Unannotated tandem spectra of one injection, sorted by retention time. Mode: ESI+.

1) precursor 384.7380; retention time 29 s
#m/z (Th) | rel_int
136.9883 | 4.1
139.1794 | 4.7
142.0219 | 4.5
158.1353 | 4.8
164.8600 | 8.4
177.2027 | 8.5
197.0465 | 4.8
200.8623 | 4.9
217.2762 | 5.1
219.0690 | 4.0
227.2488 | 6.6
241.0972 | 5.5
245.0346 | 7.3
247.2745 | 7.0
248.2735 | 4.2
258.1582 | 6.9
259.2701 | 4.4
260.1305 | 5.7
265.1240 | 7.0
324.7345 | 17.0
325.3441 | 4.7
326.7344 | 36.5
327.9869 | 6.1
337.1936 | 9.5
339.2087 | 10.1
340.7514 | 12.7
342.7713 | 36.5
343.9501 | 5.4
358.9131 | 6.8
366.6555 | 100.0
367.2885 | 62.5
368.0166 | 6.0

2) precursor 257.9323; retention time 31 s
#m/z (Th) | rel_int
80.9802 | 9.4
88.0399 | 20.5
104.1242 | 15.2
109.0697 | 10.5
168.1077 | 19.3
180.1970 | 16.6
185.9007 | 9.1
192.9165 | 19.4
199.2343 | 16.7
215.8695 | 9.2
216.9651 | 75.5
224.1050 | 10.4
235.8037 | 10.8
239.0360 | 10.8
240.2463 | 60.4
241.1989 | 100.0
241.9666 | 15.1

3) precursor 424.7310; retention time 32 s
#m/z (Th) | rel_int
161.0680 | 7.5
161.9421 | 5.3
162.8732 | 14.2
177.9666 | 11.0
179.1939 | 13.1
183.1036 | 7.3
185.0051 | 4.5
211.1200 | 14.1
222.9478 | 10.9
238.1674 | 4.8
239.2057 | 4.8
264.8191 | 10.1
284.8236 | 100.0
285.9189 | 26.1
291.2521 | 11.0
307.3284 | 19.5
324.2516 | 10.8
324.8751 | 6.7
326.2045 | 6.0
327.0331 | 10.1
327.9905 | 7.5
342.8845 | 19.0
364.9209 | 15.7
365.7608 | 5.6
368.3659 | 9.2
369.3531 | 12.9
379.9566 | 8.9
380.9022 | 6.4
382.9548 | 26.5
383.8811 | 6.6
388.0434 | 21.7
398.4920 | 6.4
402.3736 | 9.5
406.2524 | 35.9
407.0258 | 94.7
407.6834 | 6.9

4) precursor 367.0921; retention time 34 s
#m/z (Th) | rel_int
307.2312 | 4.9
308.9503 | 100.0
338.1682 | 6.8
340.0416 | 29.8
348.1554 | 5.0
349.2227 | 19.5

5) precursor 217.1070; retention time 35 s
#m/z (Th) | rel_int
103.0831 | 4.1
111.0116 | 29.8
129.0558 | 10.5
139.0079 | 4.1
147.0979 | 5.1
154.9841 | 50.5
157.0700 | 30.2
158.0003 | 6.0
159.0658 | 6.1
173.0982 | 73.8
175.2007 | 6.4
175.9036 | 91.7
194.0180 | 7.2
199.0508 | 100.0

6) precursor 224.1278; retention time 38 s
#m/z (Th) | rel_int
88.0446 | 10.6
96.0420 | 8.3
102.1404 | 30.9
109.0498 | 11.7
136.1649 | 7.4
152.1438 | 23.3
162.8408 | 19.7
165.0564 | 35.9
168.0979 | 16.2
178.0453 | 13.5
182.1162 | 75.3
182.8472 | 9.7
198.9358 | 6.6
207.1736 | 100.0
215.9091 | 16.2

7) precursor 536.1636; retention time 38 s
#m/z (Th) | rel_int
137.8858 | 5.3
140.9956 | 5.1
147.0663 | 16.7
149.0451 | 39.6
221.0845 | 12.0
267.0143 | 6.5
281.0514 | 100.0
286.2329 | 6.2
299.0613 | 59.4
305.2205 | 6.4
326.9662 | 11.4
341.0203 | 13.3
344.9769 | 10.2
415.0383 | 54.1
511.0246 | 6.0

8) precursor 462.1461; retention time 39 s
#m/z (Th) | rel_int
259.1219 | 6.1
343.1623 | 5.4
371.0122 | 4.8
376.8270 | 5.2
382.7446 | 5.2
402.0814 | 12.1
414.0160 | 4.8
416.4549 | 5.7
418.3042 | 7.1
418.9476 | 9.5
420.7639 | 12.7
426.4178 | 6.6
433.6611 | 5.7
444.2413 | 33.0
445.0806 | 100.0

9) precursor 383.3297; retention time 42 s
#m/z (Th) | rel_int
80.9545 | 12.2
107.0796 | 7.9
123.1066 | 5.3
131.0595 | 7.6
133.1340 | 13.1
157.1021 | 9.3
163.1805 | 5.3
193.2348 | 15.9
206.8463 | 6.6
211.0609 | 6.0
227.1884 | 14.3
236.9804 | 6.0
239.2829 | 12.2
240.1715 | 6.2
247.2986 | 28.5
251.1538 | 6.1
257.2545 | 5.3
271.0325 | 9.6
272.7737 | 11.4
280.2690 | 5.6
287.2107 | 7.9
299.3358 | 5.4
306.3580 | 8.3
321.0483 | 14.8
322.9759 | 11.6
327.3611 | 31.4
339.1774 | 19.9
339.7903 | 7.1
340.8679 | 34.3
342.9695 | 40.8
347.2472 | 10.1
348.4059 | 11.8
357.0818 | 8.6
358.3807 | 5.2
365.0872 | 100.0
365.9385 | 5.1

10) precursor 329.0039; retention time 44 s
#m/z (Th) | rel_int
99.0182 | 5.4
174.9694 | 17.7
176.9131 | 13.0
209.1458 | 9.1
250.9753 | 51.3
251.7713 | 5.3
252.9855 | 100.0
287.9408 | 5.4
311.3689 | 7.8

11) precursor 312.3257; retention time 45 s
#m/z (Th) | rel_int
105.9811 | 6.1
108.9873 | 5.0
126.9969 | 8.4
128.9879 | 7.1
147.0721 | 5.0
148.1794 | 4.6
163.8332 | 11.8
170.0555 | 15.1
172.2148 | 4.3
175.1323 | 9.9
183.0590 | 24.8
195.1993 | 23.3
197.0072 | 11.4
207.0231 | 8.9
209.2401 | 16.9
221.2137 | 14.2
223.0992 | 9.4
226.0056 | 4.4
226.8879 | 12.2
232.7730 | 6.5
234.2300 | 10.1
235.0791 | 21.2
239.2955 | 21.4
252.2070 | 11.2
253.1739 | 23.3
253.8599 | 12.9
267.1055 | 40.7
268.2946 | 17.6
269.2591 | 9.1
270.9366 | 32.8
271.9376 | 23.1
274.2302 | 5.0
276.2362 | 29.4
277.2409 | 13.4
294.2321 | 100.0
295.1857 | 28.8

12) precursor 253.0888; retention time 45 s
#m/z (Th) | rel_int
83.1200 | 4.6
121.0253 | 6.9
123.0805 | 4.5
125.0959 | 5.0
137.0679 | 15.2
138.0331 | 6.1
141.1233 | 6.6
149.0286 | 4.2
153.0802 | 6.2
161.0548 | 6.1
174.9288 | 6.3
176.9934 | 26.6
179.1884 | 5.1
189.1743 | 14.2
193.2078 | 15.4
195.0488 | 32.0
197.1086 | 8.2
207.2210 | 4.6
209.9708 | 6.4
211.0568 | 19.3
217.2105 | 40.6
235.1710 | 100.0
236.2313 | 4.3

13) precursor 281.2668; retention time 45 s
#m/z (Th) | rel_int
104.9776 | 6.3
109.0998 | 4.1
128.1331 | 5.2
149.1772 | 5.2
151.0312 | 4.9
165.1947 | 5.0
198.2069 | 4.4
205.1672 | 5.2
209.2577 | 5.7
210.1600 | 5.1
212.1700 | 6.1
221.1535 | 4.3
226.0881 | 4.5
236.9420 | 4.6
239.9525 | 7.6
245.2378 | 4.9
246.2596 | 27.2
247.2679 | 37.2
263.2421 | 29.7
264.2185 | 100.0
265.2670 | 58.2

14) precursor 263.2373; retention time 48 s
#m/z (Th) | rel_int
109.0173 | 8.1
121.1289 | 4.6
123.0052 | 9.8
128.9606 | 7.2
137.1190 | 6.6
149.1340 | 7.8
163.1415 | 14.7
165.0996 | 7.8
175.0013 | 14.9
177.1524 | 5.0
180.9430 | 6.1
189.0362 | 8.7
204.0176 | 4.0
205.1184 | 4.3
207.0662 | 5.3
218.9467 | 9.8
221.0542 | 9.2
221.9814 | 10.9
234.9310 | 8.0
235.8584 | 7.4
245.2551 | 100.0
246.0789 | 8.9
247.0825 | 5.7

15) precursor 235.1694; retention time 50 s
#m/z (Th) | rel_int
98.9598 | 4.4
106.9975 | 10.2
119.0189 | 10.7
122.1326 | 5.2
123.1086 | 14.9
136.9915 | 9.3
175.0530 | 11.9
179.1916 | 8.0
189.1113 | 12.1
191.1302 | 4.6
193.0417 | 8.9
200.2229 | 12.3
217.2471 | 100.0
217.9932 | 11.6

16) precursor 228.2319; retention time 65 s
#m/z (Th) | rel_int
109.0824 | 5.3
112.9998 | 13.6
114.0881 | 4.7
118.9680 | 7.3
128.1351 | 6.5
158.0795 | 4.3
164.9394 | 13.6
168.1133 | 16.9
170.1564 | 22.4
174.1198 | 7.4
192.0789 | 28.0
192.9625 | 40.3
202.8974 | 6.5
210.1157 | 97.7
211.0886 | 100.0

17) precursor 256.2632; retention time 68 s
#m/z (Th) | rel_int
81.1024 | 7.2
89.1004 | 5.7
102.1398 | 7.0
119.9804 | 8.7
121.0149 | 7.0
129.0666 | 5.8
137.1529 | 4.4
139.0522 | 5.3
155.0931 | 5.8
157.2040 | 7.2
164.1694 | 6.6
165.1477 | 8.4
168.1645 | 11.4
196.0122 | 9.4
197.1492 | 16.5
198.9986 | 9.7
212.2196 | 18.0
214.9984 | 70.4
215.9219 | 100.0
221.2722 | 27.3
228.2693 | 4.6
231.9238 | 7.5
234.1363 | 21.4
238.1849 | 66.2
239.2181 | 37.7
240.1225 | 15.9

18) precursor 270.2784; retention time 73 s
#m/z (Th) | rel_int
95.9613 | 9.0
102.0473 | 7.7
120.8754 | 4.9
128.8611 | 10.2
135.1356 | 14.5
141.0793 | 6.0
155.0896 | 5.8
184.9777 | 8.1
199.1099 | 12.9
210.1565 | 18.8
211.1805 | 7.6
217.2599 | 11.1
228.8010 | 19.2
234.2627 | 20.7
235.1834 | 22.3
236.1797 | 5.2
252.1725 | 71.9
253.2828 | 100.0
253.9580 | 9.3

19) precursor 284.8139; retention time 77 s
#m/z (Th) | rel_int
123.0951 | 4.1
129.0294 | 5.4
164.1328 | 4.8
167.1994 | 4.5
172.2135 | 5.8
174.9220 | 5.0
211.1599 | 4.8
225.2569 | 5.5
228.8871 | 7.9
231.2067 | 5.5
242.8172 | 13.0
243.8534 | 5.4
249.2068 | 48.7
250.1843 | 5.0
266.2334 | 18.6
267.2750 | 100.0
268.2755 | 11.9

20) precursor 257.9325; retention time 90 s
#m/z (Th) | rel_int
122.9268 | 18.0
128.0377 | 8.5
131.8520 | 6.2
153.1141 | 21.3
158.0927 | 17.5
161.1806 | 5.4
174.1556 | 5.8
184.9235 | 19.2
198.1618 | 58.5
210.0992 | 34.3
212.0985 | 19.2
213.8600 | 17.5
214.8076 | 25.7
216.1328 | 28.6
216.9295 | 92.1
217.8046 | 19.0
222.1963 | 19.8
229.0684 | 9.5
231.9892 | 10.7
234.7877 | 46.4
239.2256 | 31.8
239.9451 | 27.6
241.0311 | 100.0
242.2328 | 12.5

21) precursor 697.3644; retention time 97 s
#m/z (Th) | rel_int
323.3729 | 64.8
340.0143 | 14.4
410.0029 | 14.0
422.8409 | 19.3
434.8667 | 10.0
451.3666 | 6.3
460.8432 | 12.6
467.2686 | 11.7
495.4186 | 6.7
500.1989 | 9.6
512.5167 | 26.4
519.1217 | 8.9
540.7194 | 5.5
548.6707 | 4.9
564.7886 | 7.5
580.8810 | 24.7
593.3402 | 10.0
599.5016 | 10.3
610.4999 | 26.5
611.4861 | 17.2
612.2040 | 13.1
614.8728 | 16.5
621.6198 | 24.8
625.1676 | 19.9
634.7204 | 16.8
637.6581 | 14.1
638.6833 | 12.5
643.8892 | 10.0
653.8044 | 12.3
660.9928 | 18.5
668.1941 | 12.7
669.9250 | 12.0
671.8723 | 14.1
678.8182 | 5.5
679.9030 | 68.1
680.6096 | 100.0

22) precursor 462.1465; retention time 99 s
#m/z (Th) | rel_int
294.1177 | 4.5
320.8037 | 7.0
402.0295 | 5.5
402.8376 | 5.2
403.9788 | 5.1
418.0771 | 6.0
418.9073 | 12.8
420.8612 | 8.3
436.9175 | 8.7
443.2094 | 5.2
444.2889 | 19.2
445.1346 | 100.0

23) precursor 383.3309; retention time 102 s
#m/z (Th) | rel_int
81.0598 | 8.4
97.0257 | 10.7
131.0585 | 6.5
146.0732 | 6.6
163.0744 | 12.9
171.1356 | 13.4
191.1852 | 8.6
211.1411 | 15.9
215.1697 | 10.6
229.1097 | 11.2
233.2573 | 11.4
247.2000 | 26.3
256.3161 | 7.9
269.2177 | 25.2
281.2212 | 9.9
295.0962 | 6.3
301.1536 | 8.8
309.2665 | 7.9
323.0072 | 50.8
324.9761 | 23.6
326.0584 | 14.9
327.0655 | 27.3
328.3858 | 27.8
339.0475 | 37.1
340.0351 | 25.6
340.8865 | 10.9
342.7675 | 14.1
347.0851 | 18.6
354.0722 | 7.1
355.3619 | 9.9
356.9356 | 7.7
357.7054 | 10.7
365.2401 | 100.0
366.0876 | 11.3
366.9550 | 14.4
371.8984 | 7.6

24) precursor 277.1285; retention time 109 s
#m/z (Th) | rel_int
135.0651 | 4.2
137.0607 | 6.2
165.1181 | 19.0
203.1928 | 26.7
215.0135 | 4.4
217.0211 | 6.1
217.8543 | 8.0
219.2595 | 4.4
221.2061 | 7.7
223.2368 | 6.0
231.1507 | 20.3
233.0080 | 19.9
236.8187 | 8.2
241.2339 | 29.8
251.1485 | 4.3
254.1632 | 21.6
259.0345 | 100.0
259.9369 | 26.9

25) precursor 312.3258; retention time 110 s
#m/z (Th) | rel_int
70.9930 | 20.0
91.0037 | 10.4
109.8783 | 21.6
122.9976 | 8.3
138.0120 | 14.9
140.0378 | 17.9
145.0310 | 19.7
161.0231 | 20.1
168.0738 | 18.3
183.1019 | 17.9
211.0238 | 18.7
225.2541 | 15.6
239.2804 | 8.0
241.0024 | 24.8
250.9493 | 9.4
252.1760 | 6.3
253.2753 | 4.2
254.1754 | 7.7
257.3217 | 9.9
267.2121 | 56.5
270.0242 | 9.9
271.1101 | 36.2
271.9317 | 36.7
276.2462 | 28.9
286.9206 | 16.1
289.8640 | 4.8
294.2162 | 100.0
295.1074 | 95.2
295.7266 | 32.4

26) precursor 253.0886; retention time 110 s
#m/z (Th) | rel_int
69.1011 | 6.9
95.0383 | 7.3
111.0405 | 9.5
119.1197 | 5.5
121.1227 | 4.1
123.0898 | 7.2
135.1323 | 5.1
138.1834 | 9.3
149.1858 | 5.5
151.0397 | 9.4
175.0693 | 5.0
177.0648 | 22.5
182.8795 | 7.2
189.2213 | 10.5
193.0822 | 19.4
195.1444 | 7.8
207.2164 | 11.1
209.2244 | 5.1
211.1283 | 16.2
211.9366 | 5.6
217.2502 | 19.9
235.1946 | 100.0
236.1940 | 22.3

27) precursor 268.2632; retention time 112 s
#m/z (Th) | rel_int
141.1000 | 4.8
142.1191 | 7.0
156.0347 | 4.4
163.0914 | 6.0
184.1870 | 7.5
184.8566 | 4.1
195.0087 | 6.1
205.2119 | 5.1
208.1025 | 5.7
212.1763 | 18.5
233.1928 | 32.3
251.1691 | 100.0

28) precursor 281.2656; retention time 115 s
#m/z (Th) | rel_int
105.0099 | 7.1
109.0252 | 4.8
114.0698 | 7.2
123.0812 | 10.3
137.1789 | 4.4
151.1337 | 6.9
163.0758 | 4.0
165.1157 | 8.1
170.1371 | 7.0
184.2277 | 5.0
198.1823 | 12.5
207.1262 | 7.4
210.0778 | 4.9
222.1486 | 4.4
239.9740 | 13.5
245.2319 | 6.3
246.2473 | 53.2
247.3027 | 34.7
263.1859 | 40.6
264.2037 | 100.0
265.2396 | 98.4

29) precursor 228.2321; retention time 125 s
#m/z (Th) | rel_int
101.9553 | 15.7
108.0656 | 4.5
114.9245 | 6.8
130.0166 | 4.1
130.9113 | 14.6
150.0406 | 4.8
167.9264 | 12.4
169.0691 | 4.8
169.9485 | 10.3
175.1236 | 17.3
183.9242 | 6.3
186.0622 | 17.2
186.9897 | 23.3
192.1602 | 18.3
193.1427 | 37.4
210.0704 | 87.5
211.0843 | 100.0

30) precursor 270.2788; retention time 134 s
#m/z (Th) | rel_int
71.0654 | 5.0
73.0232 | 4.7
85.9453 | 6.0
110.1162 | 9.2
168.2096 | 5.9
184.9384 | 15.7
206.9973 | 8.3
225.1660 | 6.4
226.9724 | 7.2
243.2424 | 9.8
250.9944 | 6.5
252.1694 | 100.0
253.1727 | 89.0
254.0500 | 5.1

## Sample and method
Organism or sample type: Homo sapiens
Instrument: LTQ Orbitrap Velos
Study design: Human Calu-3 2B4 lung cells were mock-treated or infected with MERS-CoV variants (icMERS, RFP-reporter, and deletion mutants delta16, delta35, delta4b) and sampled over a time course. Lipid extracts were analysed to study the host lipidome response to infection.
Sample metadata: method: lipidomics, positive mode; time: 0 hours; material: Calu-3 2B4 cells; treatment: icMERS-CoV infection
Dataset: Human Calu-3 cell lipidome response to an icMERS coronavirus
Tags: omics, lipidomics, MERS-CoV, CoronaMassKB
